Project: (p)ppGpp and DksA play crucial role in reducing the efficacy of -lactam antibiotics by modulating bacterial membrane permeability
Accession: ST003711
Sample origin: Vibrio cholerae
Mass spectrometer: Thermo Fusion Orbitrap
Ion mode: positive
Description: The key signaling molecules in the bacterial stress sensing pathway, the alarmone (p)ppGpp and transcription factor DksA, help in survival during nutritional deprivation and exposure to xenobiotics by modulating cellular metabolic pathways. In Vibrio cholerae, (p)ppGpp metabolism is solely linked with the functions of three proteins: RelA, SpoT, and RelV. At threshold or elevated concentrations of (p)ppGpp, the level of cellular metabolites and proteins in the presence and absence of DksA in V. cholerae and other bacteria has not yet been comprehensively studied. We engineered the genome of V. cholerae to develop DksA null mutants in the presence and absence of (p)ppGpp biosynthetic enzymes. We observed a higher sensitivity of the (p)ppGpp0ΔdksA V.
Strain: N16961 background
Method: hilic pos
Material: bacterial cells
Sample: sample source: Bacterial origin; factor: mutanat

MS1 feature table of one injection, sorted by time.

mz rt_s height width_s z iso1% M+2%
820.672 248 7.5e3 34 - - -
884.497 248 7.0e3 37 - - -
415.937 248 6.6e3 19 - - -
323.299 248 5.8e3 110 - - -
359.984 248 5.8e3 87 - - -
108.056 248 5.8e3 19 - - -
98.919 248 5.7e3 58 - - -
869.484 248 5.7e3 23 - - -
376.678 248 5.3e3 43 - - -
389.095 248 5.3e3 53 - - -
403.111 248 5.2e3 34 - - -
218.154 248 4.5e3 39 - - -
467.168 248 4.5e3 28 - - -
260.761 250 3.9e4 58 - - -
396.647 250 2.1e4 51 - - -
817.714 250 1.3e4 41 - - -
840.641 250 1.2e4 32 - - -
340.007 250 1.0e4 21 - - -
528.538 250 9.4e3 39 - - -
836.646 250 9.0e3 41 - - -
803.737 250 8.4e3 41 - - -
345.213 250 7.9e3 21 - - -
502.244 250 7.7e3 94 - - -
556.275 250 6.6e3 165 - - -
259.104 250 6.6e3 21 - - -
512.174 250 6.6e3 18 - - -
115.075 250 6.0e3 53 - - -
116.071 250 5.8e3 62 - - -
813.720 250 5.7e3 39 - - -
349.733 250 5.3e3 46 - - -
299.054 250 5.1e3 18 - - -
827.625 250 4.9e3 23 - - -
502.265 250 4.8e3 28 - - -
911.342 250 4.7e3 19 - - -
855.578 250 4.7e3 23 - - -
138.066 252 4.4e4 267 - - -
246.784 252 2.4e4 51 - - -
283.052 252 1.9e4 21 - - -
264.755 252 1.9e4 57 - - -
355.981 252 1.7e4 23 - - -
487.288 252 1.5e4 11 - - -
359.229 252 1.3e4 12 - - -
429.914 252 1.2e4 21 3 85 -
815.717 252 1.0e4 44 - - -
845.596 252 1.0e4 32 - - -
842.638 252 9.7e3 37 - - -
801.740 252 8.3e3 41 - - -
337.314 252 8.0e3 66 - - -
906.387 252 7.2e3 30 - - -
334.197 252 6.9e3 11 - - -
868.523 252 6.7e3 32 - - -
487.872 252 6.2e3 12 - - -
889.452 252 5.4e3 30 - - -
187.126 252 5.4e3 133 - - -
926.355 252 5.4e3 14 - - -
72.081 252 5.4e3 73 - - -
491.268 252 4.8e3 9 - - -
637.735 252 4.6e3 11 - - -
383.000 252 4.5e3 12 - - -
487.178 253 5.6e4 18 1 20 -
338.688 253 2.9e4 53 - - -
242.077 253 2.8e4 21 - - -
289.777 253 1.5e4 53 - - -
284.047 253 1.2e4 19 - - -
431.911 253 1.0e4 19 - - -
880.502 253 1.0e4 39 - - -
864.528 253 9.7e3 39 - - -
566.428 253 9.5e3 25 2 60 -
357.979 253 9.2e3 18 - - -
497.598 253 8.4e3 51 - - -
800.779 253 8.3e3 44 - - -
380.673 253 8.3e3 43 - - -
878.505 253 8.2e3 37 - - -
262.948 253 7.6e3 7 - - -
901.432 253 7.3e3 39 - - -
799.743 253 6.8e3 43 - - -
355.136 253 6.8e3 19 - - -
579.777 253 6.1e3 11 - - -
910.381 253 5.8e3 35 - - -
489.870 253 5.7e3 12 - - -
892.410 253 5.5e3 28 - - -
485.163 253 4.9e3 14 - - -
334.693 255 3.3e4 53 - - -
83.061 255 1.4e4 153 - - -
360.213 255 1.1e4 19 - - -
271.806 255 8.9e3 51 - - -
505.844 255 7.8e3 19 - - -
423.666 255 7.3e3 53 - - -
328.899 255 6.9e3 37 - - -
273.803 255 6.4e3 51 - - -
563.802 255 5.5e3 14 - - -
245.090 255 5.5e3 14 - - -
550.629 255 4.5e3 28 - - -
199.180 257 2.8e4 289 - - -
320.717 257 2.7e4 55 - - -
266.075 257 2.6e4 19 - - -
139.915 257 2.0e4 57 - - -
408.626 257 1.6e4 46 - - -
347.736 257 1.1e4 50 - - -
503.847 257 8.3e3 19 - - -
215.125 257 7.0e3 140 - - -
394.197 257 6.6e3 46 - - -
759.222 257 6.0e3 73 - - -
522.597 257 5.9e3 96 - - -
359.156 257 5.6e3 16 - - -
782.808 257 5.3e3 28 - - -
356.352 257 5.1e3 19 - - -
236.915 257 4.7e3 23 - - -
207.159 257 4.5e3 9 - - -
336.691 259 4.4e4 53 - - -
798.782 259 1.5e4 35 - - -
796.785 259 1.4e4 43 - - -
794.787 259 1.2e4 48 - - -
821.708 259 1.0e4 41 - - -
302.146 259 9.7e3 19 - - -
773.858 259 9.3e3 50 - - -
256.264 259 7.0e3 151 - - -
779.849 259 6.3e3 41 - - -
107.070 259 5.5e3 85 - - -
760.220 259 5.1e3 14 - - -
234.178 260 2.7e4 356 - - -
244.787 260 2.2e4 53 - - -
202.144 260 1.5e4 27 - - -
454.605 260 1.3e4 41 - - -
361.712 260 1.3e4 53 - - -
542.515 260 1.2e4 41 - - -
345.739 260 9.2e3 48 - - -
156.984 260 9.0e3 50 - - -
413.217 260 8.9e3 57 - - -
421.668 260 8.8e3 46 - - -
354.226 260 7.3e3 131 - - -
324.712 260 6.4e3 50 - - -
309.247 260 6.1e3 39 - - -
282.279 260 5.6e3 37 - - -
362.974 260 5.1e3 67 - - -
169.037 260 4.5e3 50 - - -
250.201 262 3.7e4 347 - - -
470.579 262 2.4e4 53 - - -
468.582 262 2.1e4 55 - - -
486.553 262 1.9e4 46 - - -
484.556 262 1.8e4 55 - - -
287.780 262 1.7e4 55 - - -
544.512 262 1.7e4 44 - - -
363.710 262 1.6e4 46 - - -
116.891 262 1.5e4 53 - - -
618.444 262 1.1e4 30 - - -
692.377 262 9.0e3 23 - - -
562.483 262 8.7e3 50 - - -
304.743 262 8.2e3 48 - - -
263.139 262 7.9e3 16 - - -
602.470 262 7.9e3 46 - - -
622.439 262 6.8e3 28 - - -
571.531 262 6.3e3 39 - - -
844.635 262 5.6e3 28 - - -
680.398 262 5.1e3 14 - - -
204.042 262 4.9e3 14 - - -
172.851 262 4.8e3 44 - - -
302.746 262 4.6e3 46 - - -
410.623 264 2.4e4 50 - - -
394.649 264 2.1e4 55 - - -
213.847 264 1.4e4 55 - - -
299.957 264 1.2e4 25 - - -
610.184 264 1.2e4 195 - - -
414.618 264 1.2e4 46 - - -
452.608 264 1.2e4 46 - - -
485.258 264 1.2e4 96 - - -
437.642 264 1.1e4 44 - - -
435.645 264 6.3e3 50 - - -
585.508 264 5.7e3 35 - - -
226.180 264 4.7e3 48 - - -
287.222 264 4.6e3 57 - - -
308.243 266 2.7e4 285 - - -
412.621 266 2.2e4 50 - - -
560.486 266 1.3e4 39 - - -
558.488 266 1.3e4 27 - - -
488.551 266 1.3e4 50 - - -
116.053 266 1.0e4 108 - - -
398.644 266 1.0e4 23 - - -
466.585 266 9.3e3 53 - - -
616.447 266 9.0e3 30 - - -
526.541 266 8.9e3 19 - - -
540.518 266 6.8e3 18 - - -
280.163 266 6.8e3 130 - - -
523.752 266 6.8e3 16 - - -
569.534 266 6.7e3 41 - - -
690.380 266 6.4e3 19 - - -
530.535 266 6.4e3 50 - - -
600.473 266 6.2e3 37 - - -
638.413 266 6.1e3 21 - - -
449.819 266 5.6e3 12 - - -
306.272 266 5.5e3 18 - - -
564.481 266 5.3e3 21 - - -
394.347 266 5.2e3 60 - - -
479.627 266 4.9e3 12 - - -
246.127 266 4.9e3 18 - - -
473.265 268 5.4e4 14 - - -
402.212 268 2.3e4 12 - - -
472.577 268 1.6e4 46 - - -
546.509 268 1.3e4 44 - - -
620.442 268 1.0e4 23 - - -
